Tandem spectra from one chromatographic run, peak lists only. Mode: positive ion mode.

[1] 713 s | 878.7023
146.9847;7
166.1663;6
184.0733;100
264.2728;14
278.2777;8
282.3019;5
455.4280;6
503.5047;6
518.4222;6
534.5133;22
535.5368;6
748.1327;6
749.4695;7
793.6380;7
808.5897;10
809.5813;6
817.6169;8
819.6545;8
859.6496;8
874.6574;6
876.6901;29
878.7053;23

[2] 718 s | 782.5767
146.9814;7
184.0731;100
337.2777;5
338.2757;3
361.2762;3
362.2763;3
389.3032;4
390.3051;2
446.3415;2
577.5094;3
599.5049;6
600.5081;2
641.5851;3
723.4912;7
724.5038;3
780.5850;4
782.5703;13

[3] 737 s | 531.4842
99.0465;8
111.1245;5
118.0855;7
121.0997;6
123.0408;5
123.1179;4
138.0907;4
140.0797;6
145.0987;5
146.0799;4
167.0905;4
180.1030;5
195.0932;8
237.1459;4
253.1349;4
255.1019;4
255.1357;8
267.1478;5
302.2529;4
323.1813;4
326.2406;4
333.1991;5
352.2494;4
401.3040;5
403.1615;5
425.2153;5
432.3617;4
462.3047;6
471.3790;9
472.2289;4
473.3991;5
490.3163;4
511.3911;5
529.2620;4
529.4152;6
531.4838;100

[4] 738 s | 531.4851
121.0929;4
123.0516;4
133.1017;3
151.1490;7
176.0604;4
180.1095;6
182.0910;4
197.0458;7
197.1110;4
209.0769;4
215.0705;5
237.1287;5
242.2150;4
251.1600;5
269.1271;4
275.1208;5
275.1574;4
296.1575;3
305.2372;3
307.2270;4
313.1588;4
321.1725;4
325.1577;8
394.2138;4
395.1626;4
405.2218;3
409.2202;3
463.3078;4
469.3746;4
471.4075;4
473.4101;6
495.3475;4
503.4158;5
529.2608;3
529.4391;5
531.4847;100

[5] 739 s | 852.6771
167.9773;2
184.0721;100
184.1133;2
185.0758;6
195.0962;3
265.1152;3
272.1245;2
577.5107;3
723.5075;2
735.5316;2
782.5534;3
783.5887;3
784.5821;3
791.5898;7
793.5990;3
793.6442;3
794.6070;6
795.6057;2
796.5913;2
796.9447;2
848.6393;4
849.6566;3
850.6626;14
852.6788;16

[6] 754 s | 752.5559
95.0846;10
120.9655;23
123.1157;11
135.1166;9
146.9806;15
164.0080;46
184.0729;100
185.0744;29
186.0783;17
203.1749;9
292.3060;9
307.2951;15
330.2765;14
337.2741;26
341.1659;8
361.2772;55
362.2758;21
363.2860;26
364.2901;9
389.3074;17
390.2748;9
391.2681;9
392.3028;9
414.2832;9
441.2274;12
445.2709;10
611.5266;12
696.5106;8
706.4869;10
707.5012;23
708.5056;17
709.5051;29
710.5125;19
750.5418;30
750.5767;22
752.5477;53

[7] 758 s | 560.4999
109.0620;6
111.0331;5
123.0390;5
125.0951;5
137.0573;4
138.0482;4
149.0975;3
151.0784;4
153.0875;5
165.0990;5
189.1195;4
195.0956;4
197.0765;8
199.1084;4
209.0980;6
221.1192;3
275.1675;4
283.1124;3
290.2150;3
294.1354;5
309.1680;5
313.1621;4
329.1014;4
331.2914;4
347.1178;3
363.2906;4
375.2144;4
389.2558;3
413.3715;4
430.2049;5
461.3595;4
501.2661;4
505.2413;5
557.4627;4
558.4910;6
560.4990;100

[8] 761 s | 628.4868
93.0718;5
122.0357;5
123.0413;6
123.0798;5
145.0533;4
177.0898;4
179.0690;4
179.1016;4
181.0826;5
183.0623;4
192.0769;5
197.1102;4
209.0869;5
222.0889;4
227.2025;5
239.0878;4
240.1009;4
255.1178;12
267.1372;5
295.1380;5
297.2865;5
304.0962;4
311.1823;4
319.2250;4
329.1797;4
343.1801;6
355.0656;4
357.0731;5
357.1440;5
391.2220;4
438.2679;5
468.2299;4
539.4924;4
560.5001;100
561.4970;30
626.4092;4

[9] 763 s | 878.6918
86.0994;5
124.0459;8
184.0732;100
185.0762;15
205.0444;7
211.1006;4
261.0413;4
305.9879;4
339.1359;5
341.1218;4
344.1436;4
465.2490;5
478.2491;5
518.5408;5
673.6323;4
674.6637;4
692.6097;5
695.6274;5
742.5813;5
749.5004;8
795.1635;4
808.5971;20
809.5927;7
815.5738;4
816.6006;5
817.6046;13
818.5122;4
818.6105;11
819.6263;20
820.6253;8
822.6495;4
837.5857;4
874.6786;5
875.6946;11
876.6816;25
878.6845;49

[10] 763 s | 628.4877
107.0838;8
109.0981;22
123.0409;17
123.0771;8
127.0780;12
137.0555;8
139.0725;8
149.0804;8
184.0659;9
206.1098;8
213.1129;7
223.0970;10
237.1076;20
251.0963;15
261.1446;7
265.1957;9
267.1202;12
269.1612;9
283.1221;11
293.1328;13
325.1209;7
325.1727;13
339.1707;8
367.1502;9
371.2137;8
383.1648;7
393.1811;7
408.1614;9
500.2197;7
516.5112;8
557.4776;8
560.4980;100
561.5082;72
562.4543;9
562.5070;10
584.4109;8

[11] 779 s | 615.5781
110.0644;8
138.0650;7
141.1234;8
145.9010;7
149.1345;6
164.0777;7
179.0701;6
179.1010;16
189.1162;8
190.1075;8
193.0611;8
195.0904;14
197.0697;9
205.0793;13
248.1660;8
251.1202;9
275.1362;8
294.1385;7
295.1939;7
306.2868;6
308.1433;8
313.1648;7
325.2142;7
333.2564;7
341.1514;10
359.2621;6
379.1256;7
396.2078;7
473.3437;7
544.3519;9
550.2978;10
556.3860;8
559.5240;7
599.4847;8
613.5587;19
615.5732;100

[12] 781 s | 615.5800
123.0441;4
135.0025;5
137.0539;5
149.0755;4
165.0461;5
181.0810;9
195.0957;7
213.1001;4
214.0473;6
219.0231;4
225.0706;5
227.1974;6
235.1381;5
237.1101;5
239.1334;4
269.1300;7
277.1475;4
284.2228;5
291.0329;5
295.1513;4
309.1701;5
311.1747;4
314.1641;6
354.2332;6
379.2841;5
387.3255;5
388.1773;4
403.2812;5
426.2686;4
475.2379;4
483.2075;5
484.2515;4
487.4203;4
572.3702;4
613.5688;4
615.5789;100

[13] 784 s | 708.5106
99.0796;2
107.0855;2
132.0768;2
141.1678;2
184.0700;17
185.0710;2
191.1756;2
197.0782;3
219.1408;3
277.1534;2
367.2049;2
433.3703;3
434.2633;3
439.1986;5
495.2669;46
496.2648;11
551.3284;75
551.5416;2
552.3345;21
553.3344;3
559.2599;2
607.3900;100
607.4699;2
608.3932;28
609.4001;11
609.5821;2
663.4542;54
664.4620;34
665.4658;8
666.4642;3
685.9749;2
687.4480;4

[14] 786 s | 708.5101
184.0710;10
439.2044;11
495.2633;48
496.2691;17
497.2617;3
551.3273;90
551.4099;2
552.3303;32
553.3353;5
607.3893;100
608.3923;34
609.3953;11
663.4517;55
664.4549;32
665.4622;8
687.4394;2
708.5070;4

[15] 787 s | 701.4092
95.0841;9
111.0836;5
139.1118;7
146.9818;6
155.1454;7
179.1746;5
184.0722;14
247.2393;5
261.2618;14
266.2797;8
283.0345;5
293.1697;5
305.2665;7
309.1134;7
311.2566;5
313.2723;9
337.2750;32
339.2899;95
340.2958;9
343.2141;5
364.2572;11
365.2645;6
515.4617;8
541.4201;5
553.2939;7
561.5218;7
563.5431;6
605.5264;7
615.2554;6
639.4706;10
685.4316;100
685.6547;7
686.4391;21
697.5182;6
699.5682;6
701.4055;50

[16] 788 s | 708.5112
99.0414;2
184.0731;16
439.2030;4
440.2065;5
495.2643;64
496.2678;16
497.2682;6
551.3267;100
552.3303;28
553.3392;8
607.3902;93
608.3918;44
609.4034;8
610.3971;2
663.4535;69
664.4575;29
665.4589;9

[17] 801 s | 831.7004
184.0726;100
185.0756;10
361.2751;4
474.3707;3
828.6860;3
829.6902;3
831.7068;4

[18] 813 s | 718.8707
103.0964;7
116.0724;6
120.0792;7
136.0861;7
171.1095;7
184.0735;100
205.1181;7
207.1139;7
213.1675;7
215.1399;8
243.1357;15
312.1865;8
337.2789;6
339.2837;14
369.1871;7
375.1985;7
487.8416;7
497.2483;10
556.7982;9
559.0641;7
574.7126;8
577.5223;7
613.4528;8
629.7173;6
646.5970;8
649.1894;8
650.6501;7
659.1319;7
667.1910;10
675.9509;7
676.1813;6
684.1888;15
696.1059;7
703.6917;6
713.7239;7
714.1271;8

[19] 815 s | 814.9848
168.0729;12
184.0716;100
185.0739;9
185.1621;6
186.1335;7
207.9930;8
240.1273;6
270.1733;7
274.0874;11
292.1039;15
294.1264;8
366.1393;14
396.2082;9
551.2928;7
559.0523;6
571.2530;7
590.0152;6
596.7128;6
612.4315;6
627.5203;8
631.5540;8
668.6732;8
679.3187;7
680.1462;7
681.3651;8
682.2542;7
693.6084;6
697.6339;7
734.9064;6
755.0879;7
795.9341;12
805.0369;10
807.7433;7
811.0518;11
811.6217;7
812.6220;11

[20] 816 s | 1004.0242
120.1072;7
287.1414;12
294.9535;8
559.2457;6
598.9018;7
602.3692;9
605.5471;11
634.4613;7
756.9174;6
778.8768;6
791.2534;7
806.5082;6
820.8014;8
832.6381;5
850.7104;7
859.7311;8
863.8541;6
867.1675;10
869.6790;6
870.4231;5
870.8536;8
879.1480;6
883.8260;6
883.8693;5
895.4744;6
895.5559;6
904.9035;8
908.1893;5
910.5977;7
912.5930;6
916.1418;5
924.0156;6
924.5508;8
943.9919;100
944.9985;14
946.0040;7

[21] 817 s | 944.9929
110.1297;26
127.0338;21
132.0874;27
136.0706;25
209.1007;22
211.1420;25
229.1144;36
233.1319;22
236.0132;27
298.2046;24
363.2439;24
393.2461;21
459.7764;21
462.2160;21
472.2448;22
480.2959;22
505.5558;33
521.2625;22
543.5078;23
561.0929;21
638.7667;21
639.4502;31
644.3659;25
652.8400;24
685.8907;23
722.0226;22
745.8999;30
748.1931;22
749.6285;25
766.7875;27
770.2318;32
786.4871;22
791.6752;27
827.0959;27
893.5015;21
944.9929;100

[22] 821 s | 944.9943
120.0795;40
132.9854;60
135.0020;50
138.9098;59
223.0913;36
246.9469;39
267.1209;41
400.8651;47
406.9387;50
433.5040;40
492.8565;37
497.1674;42
542.6027;37
584.6928;40
633.3259;44
648.3236;46
661.2120;35
666.7585;57
668.8259;40
674.1776;47
690.6829;38
705.8439;57
708.8030;99
712.6559;39
737.4362;36
751.3872;64
752.1228;43
760.4163;42
795.2336;62
798.7391;52
817.1962;43
818.6579;42
825.8166;64
838.7879;64
902.0153;49
945.0015;100

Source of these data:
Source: Homo sapiens
Instrument: maXis
Study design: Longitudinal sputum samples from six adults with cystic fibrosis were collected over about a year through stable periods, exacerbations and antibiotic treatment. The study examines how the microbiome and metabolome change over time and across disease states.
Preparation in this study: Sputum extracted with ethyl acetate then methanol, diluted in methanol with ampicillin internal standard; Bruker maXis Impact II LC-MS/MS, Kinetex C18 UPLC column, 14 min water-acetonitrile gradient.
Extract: ethyl acetate and methanol
Method: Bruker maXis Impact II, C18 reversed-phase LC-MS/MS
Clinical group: cystic fibrosis
Material: sputum
Project: Longitudinal CF Sputum Samples
